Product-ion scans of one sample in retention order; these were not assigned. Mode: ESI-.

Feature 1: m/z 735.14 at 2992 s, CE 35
269.15 (4), 313.25 (16), 484.63 (5), 539.59 (5), 546.12 (9), 559.42 (11), 560.37 (5), 563.25 (8), 566.14 (4), 589.28 (4), 597.09 (5), 604.43 (6), 607.07 (92), 647.57 (48), 648.25 (100), 650.24 (4), 662.60 (8), 673.30 (32), 687.52 (8), 690.30 (7), 691.97 (18), 699.89 (4), 702.17 (4), 705.41 (7), 717.47 (14), 718.29 (8)

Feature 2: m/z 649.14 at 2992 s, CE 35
311.34 (6), 473.44 (37), 587.29 (16), 588.25 (67), 589.30 (70), 605.68 (16), 606.31 (49), 607.25 (100), 630.40 (7), 631.33 (8)

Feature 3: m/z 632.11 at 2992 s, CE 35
426.20 (100), 452.14 (8), 470.01 (63), 512.13 (4)

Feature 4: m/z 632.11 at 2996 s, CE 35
426.17 (100), 452.07 (8), 470.01 (62), 512.17 (5)

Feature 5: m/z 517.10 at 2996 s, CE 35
155.10 (14), 191.29 (22), 265.35 (15), 269.00 (100), 273.46 (10), 331.44 (15), 355.26 (42), 373.27 (71), 385.42 (47), 399.22 (10), 401.38 (35), 409.03 (8), 431.32 (21), 432.40 (20), 444.46 (30), 457.11 (5), 469.16 (21), 470.29 (50), 471.66 (46), 472.92 (100), 475.54 (14), 482.41 (32), 485.54 (8), 489.26 (13), 498.95 (39), 502.38 (40)

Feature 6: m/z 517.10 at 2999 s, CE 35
241.32 (15), 269.06 (100), 284.07 (9), 307.06 (30), 336.11 (67), 339.39 (32), 341.17 (9), 345.26 (26), 353.97 (37), 355.12 (13), 357.26 (63), 371.18 (16), 373.14 (15), 382.17 (14), 411.63 (22), 415.59 (41), 421.26 (100), 429.29 (17), 431.33 (28), 436.21 (11), 439.10 (31), 457.39 (25), 472.50 (24), 473.44 (81), 487.41 (16), 489.12 (13), 498.75 (66), 499.37 (23)

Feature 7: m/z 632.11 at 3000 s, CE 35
426.16 (100), 452.15 (7), 470.03 (59), 512.11 (6)

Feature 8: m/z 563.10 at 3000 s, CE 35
269.04 (100), 431.23 (20), 443.23 (4)

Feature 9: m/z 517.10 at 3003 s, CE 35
160.92 (19), 182.96 (6), 268.10 (32), 269.08 (100), 271.47 (10), 279.23 (12), 336.42 (8), 355.21 (6), 373.27 (15), 385.43 (5), 415.25 (4), 431.32 (24), 457.49 (22), 469.79 (7), 473.15 (85), 487.56 (6), 499.26 (18), 502.22 (35)

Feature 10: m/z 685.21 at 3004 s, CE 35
311.13 (96), 343.28 (5), 355.25 (51), 373.19 (49), 655.35 (18), 667.27 (100)

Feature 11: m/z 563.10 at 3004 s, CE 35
269.05 (100), 431.21 (17)

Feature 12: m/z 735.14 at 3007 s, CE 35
647.21 (100), 690.98 (11), 705.43 (5), 717.43 (8)

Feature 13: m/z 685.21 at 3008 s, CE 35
311.13 (96), 343.27 (5), 355.21 (41), 373.26 (42), 655.26 (16), 667.25 (100)

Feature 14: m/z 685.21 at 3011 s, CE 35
311.19 (97), 343.26 (7), 355.19 (50), 373.18 (46), 655.31 (18), 667.26 (100)

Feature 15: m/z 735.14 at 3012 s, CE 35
647.20 (100), 690.38 (5), 691.00 (10), 705.38 (6), 717.31 (12)

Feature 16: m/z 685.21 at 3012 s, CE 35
311.12 (91), 312.22 (45), 355.23 (42), 356.29 (29), 373.17 (34), 374.20 (24), 655.41 (5), 656.39 (15), 667.39 (42), 668.29 (100)

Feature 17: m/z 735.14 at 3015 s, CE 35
647.20 (100), 691.07 (8), 717.50 (8)

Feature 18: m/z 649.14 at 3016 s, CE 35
472.51 (8), 473.45 (17), 558.77 (9), 563.08 (5), 586.76 (6), 587.52 (10), 588.38 (51), 589.34 (92), 591.48 (10), 605.45 (13), 606.26 (53), 607.35 (100)

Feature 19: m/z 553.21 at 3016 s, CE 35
201.11 (11), 509.33 (100), 535.17 (4)

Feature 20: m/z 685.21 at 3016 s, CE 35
311.14 (68), 312.23 (37), 343.30 (5), 355.21 (30), 356.29 (22), 373.24 (22), 374.23 (19), 523.44 (21), 524.45 (11), 564.27 (5), 565.34 (6), 656.27 (16), 667.24 (30), 668.26 (100)

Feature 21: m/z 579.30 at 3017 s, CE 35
329.21 (8), 373.12 (98), 379.49 (12), 383.21 (14), 393.10 (6), 424.20 (6), 433.44 (4), 459.14 (13), 489.02 (4), 493.31 (5), 496.15 (5), 512.21 (6), 517.64 (4), 533.42 (100), 535.18 (34), 536.24 (6), 545.27 (12), 549.05 (11), 551.13 (5), 559.05 (6), 561.19 (21)

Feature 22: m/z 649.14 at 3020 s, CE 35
225.20 (7), 353.07 (5), 393.15 (5), 428.48 (5), 429.40 (8), 444.08 (9), 469.17 (8), 473.55 (9), 498.30 (6), 500.51 (15), 529.78 (9), 547.52 (5), 561.29 (10), 563.25 (6), 567.18 (10), 569.33 (10), 587.45 (6), 588.35 (86), 589.28 (70), 604.37 (5), 605.30 (40), 606.57 (69), 607.37 (100), 613.18 (9), 620.29 (10), 627.07 (7), 630.47 (7), 631.44 (36)

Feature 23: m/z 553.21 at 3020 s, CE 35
201.07 (11), 267.14 (5), 324.15 (7), 357.28 (4), 372.96 (5), 380.89 (6), 385.08 (5), 395.31 (5), 465.32 (8), 491.84 (7), 505.38 (12), 509.30 (100), 517.10 (6), 523.35 (10), 535.28 (39), 537.21 (5)

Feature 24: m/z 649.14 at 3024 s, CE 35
274.98 (8), 293.52 (5), 337.10 (9), 406.28 (7), 424.50 (4), 443.31 (17), 456.26 (7), 463.24 (6), 469.56 (4), 472.23 (14), 473.52 (27), 517.68 (9), 527.21 (8), 540.65 (7), 545.21 (14), 565.45 (15), 568.39 (7), 588.05 (63), 589.23 (72), 603.42 (4), 604.57 (11), 605.39 (99), 606.45 (59), 607.23 (100), 613.13 (4), 619.30 (9), 627.44 (6), 631.37 (35)

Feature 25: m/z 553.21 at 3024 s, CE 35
172.11 (4), 275.16 (8), 307.17 (9), 337.34 (7), 339.25 (18), 343.23 (8), 357.13 (4), 375.33 (9), 381.45 (9), 391.34 (20), 400.17 (4), 417.32 (11), 418.41 (4), 446.99 (7), 465.99 (5), 467.28 (5), 471.17 (5), 491.29 (7), 505.45 (16), 507.11 (20), 509.40 (100), 517.36 (21), 521.68 (17), 523.21 (17), 533.31 (5), 535.33 (37), 538.34 (13), 543.74 (6)

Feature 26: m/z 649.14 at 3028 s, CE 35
287.05 (18), 307.14 (9), 340.41 (8), 387.27 (12), 452.46 (10), 455.20 (11), 473.42 (86), 474.29 (40), 517.52 (24), 546.52 (12), 562.50 (15), 563.35 (11), 563.95 (9), 569.28 (10), 570.51 (15), 588.28 (23), 589.37 (40), 590.63 (17), 592.43 (13), 603.49 (12), 605.35 (9), 606.34 (100), 607.13 (41), 608.28 (21), 611.75 (9), 614.36 (13), 627.82 (31), 632.02 (33)

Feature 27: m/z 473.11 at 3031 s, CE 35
268.04 (32), 269.07 (100), 311.10 (5), 413.18 (34)

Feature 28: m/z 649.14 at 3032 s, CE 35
245.28 (5), 253.94 (9), 278.95 (7), 305.22 (6), 327.21 (5), 364.28 (6), 416.04 (6), 451.63 (5), 473.36 (100), 474.44 (23), 480.35 (8), 490.50 (7), 493.47 (8), 504.21 (6), 517.58 (11), 518.39 (7), 521.46 (11), 588.31 (6), 589.57 (8), 603.58 (25), 604.38 (24), 605.33 (25), 606.24 (65), 617.38 (7), 620.36 (6), 627.93 (9), 631.30 (46), 632.50 (18)

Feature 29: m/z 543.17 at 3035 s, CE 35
238.04 (21), 253.08 (43), 254.04 (29), 306.17 (20), 327.29 (26), 328.03 (71), 378.57 (20), 385.37 (23), 387.23 (34), 411.47 (65), 412.97 (27), 414.29 (29), 423.23 (42), 424.19 (56), 429.43 (22), 439.34 (22), 455.22 (76), 469.16 (25), 472.37 (15), 481.55 (23), 487.12 (100), 493.23 (23), 497.39 (56), 499.38 (51), 511.78 (23), 513.12 (27), 519.88 (57), 525.33 (31)

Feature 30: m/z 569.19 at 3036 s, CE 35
177.94 (14), 203.15 (30), 229.12 (40), 271.24 (14), 314.80 (12), 337.25 (14), 372.12 (18), 373.24 (19), 374.06 (14), 387.08 (28), 393.34 (24), 399.44 (12), 407.27 (50), 421.34 (11), 436.29 (14), 437.25 (30), 476.27 (11), 476.89 (13), 477.58 (23), 483.10 (12), 491.08 (11), 509.24 (16), 521.20 (42), 523.10 (49), 524.21 (16), 525.12 (34), 539.19 (49), 551.23 (100)

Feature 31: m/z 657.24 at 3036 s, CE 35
613.35 (100)

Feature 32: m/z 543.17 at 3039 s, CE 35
175.00 (37), 196.04 (23), 269.17 (17), 299.20 (53), 325.05 (17), 341.14 (27), 350.32 (64), 377.43 (46), 381.49 (55), 387.36 (21), 391.09 (63), 411.30 (70), 439.33 (35), 443.57 (16), 447.56 (21), 461.09 (34), 463.53 (78), 475.01 (47), 483.39 (35), 485.70 (30), 489.61 (44), 495.49 (18), 497.09 (100), 499.42 (36), 501.55 (59), 513.69 (39), 521.32 (28), 528.22 (40)

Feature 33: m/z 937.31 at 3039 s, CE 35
432.21 (8), 525.49 (8), 530.96 (13), 535.37 (7), 561.27 (28), 563.19 (6), 629.47 (7), 643.33 (7), 666.81 (7), 741.40 (11), 757.29 (18), 759.60 (7), 760.86 (10), 774.07 (9), 775.24 (11), 778.93 (9), 816.40 (8), 817.43 (10), 831.23 (8), 849.25 (6), 862.22 (7), 877.29 (47), 891.57 (43), 907.43 (100), 914.82 (8), 919.20 (43), 919.82 (12), 921.78 (18)

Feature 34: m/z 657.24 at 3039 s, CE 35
613.35 (100)

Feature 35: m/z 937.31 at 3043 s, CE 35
311.51 (7), 381.32 (9), 505.05 (8), 525.31 (6), 531.28 (7), 561.00 (41), 563.14 (6), 565.23 (9), 583.17 (5), 601.53 (5), 687.39 (5), 727.47 (7), 739.82 (9), 740.69 (5), 743.60 (8), 757.34 (40), 761.45 (5), 775.03 (5), 775.77 (10), 808.43 (12), 817.06 (21), 832.22 (17), 849.42 (5), 854.11 (12), 893.17 (14), 907.33 (100), 918.84 (13), 919.48 (30)

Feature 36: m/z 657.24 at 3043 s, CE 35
613.35 (100)

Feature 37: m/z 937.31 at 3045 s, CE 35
358.06 (5), 374.92 (5), 387.01 (12), 417.39 (6), 518.47 (7), 531.27 (19), 543.32 (13), 546.29 (15), 561.29 (40), 632.85 (8), 693.37 (16), 705.83 (7), 727.35 (9), 740.28 (4), 757.37 (100), 758.40 (6), 761.38 (8), 813.38 (6), 817.03 (20), 885.32 (11), 891.32 (5), 892.94 (14), 895.46 (13), 905.52 (11), 906.42 (15), 907.36 (63), 919.21 (60)

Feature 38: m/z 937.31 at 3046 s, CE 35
433.48 (13), 484.48 (11), 504.37 (22), 520.22 (8), 531.50 (8), 538.34 (94), 561.21 (29), 562.21 (16), 565.26 (9), 654.48 (8), 666.49 (8), 727.45 (10), 728.42 (16), 757.51 (56), 758.42 (41), 762.43 (8), 765.63 (15), 775.66 (8), 789.30 (11), 863.32 (7), 878.23 (7), 878.92 (13), 894.50 (69), 907.51 (100), 908.55 (51), 916.64 (9), 919.29 (16), 920.34 (51)

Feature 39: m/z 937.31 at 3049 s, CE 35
381.43 (14), 504.45 (8), 506.20 (16), 519.59 (10), 538.25 (100), 561.22 (14), 562.23 (14), 698.27 (17), 740.51 (17), 742.62 (8), 757.53 (24), 758.43 (31), 775.93 (9), 789.37 (13), 809.25 (8), 824.64 (8), 850.44 (9), 860.13 (26), 878.18 (10), 894.48 (53), 896.33 (13), 907.29 (10), 908.46 (94), 911.19 (22), 914.07 (15), 919.70 (11), 920.55 (47), 923.51 (11)

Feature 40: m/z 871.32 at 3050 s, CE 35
254.10 (19), 272.21 (36), 288.20 (9), 291.31 (14), 306.09 (87), 357.28 (5), 546.35 (7), 564.32 (100), 598.41 (16), 724.36 (6), 742.20 (60), 853.30 (45)

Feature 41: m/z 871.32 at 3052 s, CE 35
254.13 (14), 272.16 (28), 288.20 (5), 291.23 (11), 306.20 (66), 546.27 (5), 564.21 (100), 598.36 (13), 741.87 (15), 742.48 (45), 853.25 (30)

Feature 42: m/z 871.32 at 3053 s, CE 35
254.09 (12), 272.14 (24), 288.14 (7), 291.19 (8), 306.10 (66), 307.21 (6), 564.28 (100), 565.26 (17), 598.24 (13), 742.27 (47), 743.28 (9), 853.29 (23), 854.24 (7)

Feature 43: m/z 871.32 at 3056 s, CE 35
254.15 (14), 272.17 (27), 288.10 (7), 291.30 (12), 306.09 (60), 546.40 (7), 564.29 (100), 598.25 (9), 742.26 (43), 853.45 (32)

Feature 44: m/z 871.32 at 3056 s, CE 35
254.13 (11), 272.09 (31), 288.21 (4), 291.24 (7), 306.08 (62), 307.12 (6), 546.38 (4), 564.26 (100), 565.28 (20), 598.32 (10), 742.24 (40), 743.31 (11), 853.23 (28), 854.28 (6)

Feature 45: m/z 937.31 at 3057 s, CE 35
343.98 (26), 354.38 (16), 387.09 (12), 535.35 (9), 538.28 (100), 629.15 (10), 721.92 (10), 742.23 (27), 757.27 (25), 758.31 (28), 778.97 (14), 796.88 (12), 809.29 (24), 813.57 (18), 817.35 (12), 832.31 (12), 840.24 (11), 845.39 (19), 852.44 (15), 878.41 (13), 889.57 (13), 893.61 (39), 894.48 (82), 907.45 (47), 908.35 (69), 916.42 (15), 919.71 (34), 920.53 (73)

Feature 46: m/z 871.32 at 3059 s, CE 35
254.13 (11), 272.13 (21), 291.23 (7), 306.09 (52), 564.21 (100), 565.32 (17), 598.26 (6), 724.44 (4), 742.28 (32), 743.38 (6), 853.28 (19), 854.22 (5)

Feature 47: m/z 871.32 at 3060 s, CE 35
254.10 (11), 255.23 (5), 272.15 (31), 273.19 (11), 288.20 (6), 291.21 (8), 292.24 (7), 306.13 (58), 307.17 (21), 308.15 (6), 564.26 (54), 565.24 (100), 566.30 (26), 599.32 (6), 742.48 (11), 743.38 (42), 744.40 (12), 810.38 (4), 854.27 (21), 855.29 (11)

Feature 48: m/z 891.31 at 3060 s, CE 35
515.17 (7), 533.17 (7), 545.31 (6), 695.33 (100), 843.09 (15), 846.41 (4), 873.28 (22)

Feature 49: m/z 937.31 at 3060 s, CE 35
387.28 (28), 455.79 (30), 486.32 (57), 494.22 (33), 520.09 (10), 538.39 (89), 539.43 (14), 549.31 (38), 608.22 (62), 648.42 (34), 669.50 (15), 725.06 (18), 728.39 (69), 742.48 (41), 759.09 (21), 794.55 (16), 809.53 (40), 821.57 (34), 861.43 (11), 871.69 (70), 877.01 (17), 891.48 (15), 895.41 (100), 907.36 (22), 908.13 (14), 909.10 (18), 920.28 (39), 921.33 (46)

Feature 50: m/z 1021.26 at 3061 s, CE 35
599.37 (6), 669.61 (10), 693.25 (30), 824.56 (9), 840.27 (12), 844.74 (11), 855.62 (8), 891.63 (12), 931.01 (6), 943.64 (6), 1002.46 (100)

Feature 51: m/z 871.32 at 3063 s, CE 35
254.14 (10), 255.15 (4), 272.11 (30), 273.00 (7), 291.26 (8), 292.28 (4), 306.13 (53), 307.19 (18), 308.15 (7), 564.23 (47), 565.21 (100), 566.28 (20), 599.18 (5), 742.51 (8), 743.32 (34), 744.39 (6), 854.25 (26), 855.41 (5)

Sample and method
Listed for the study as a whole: Petroselinum crispum, blank sample
Acquired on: LTQ-FT (Thermo Fisher Scientific)
Sample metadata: tissue: root; cultivar: Paramount; treatment: cultivation shelf grown
Data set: LC-MS analysis of parsley
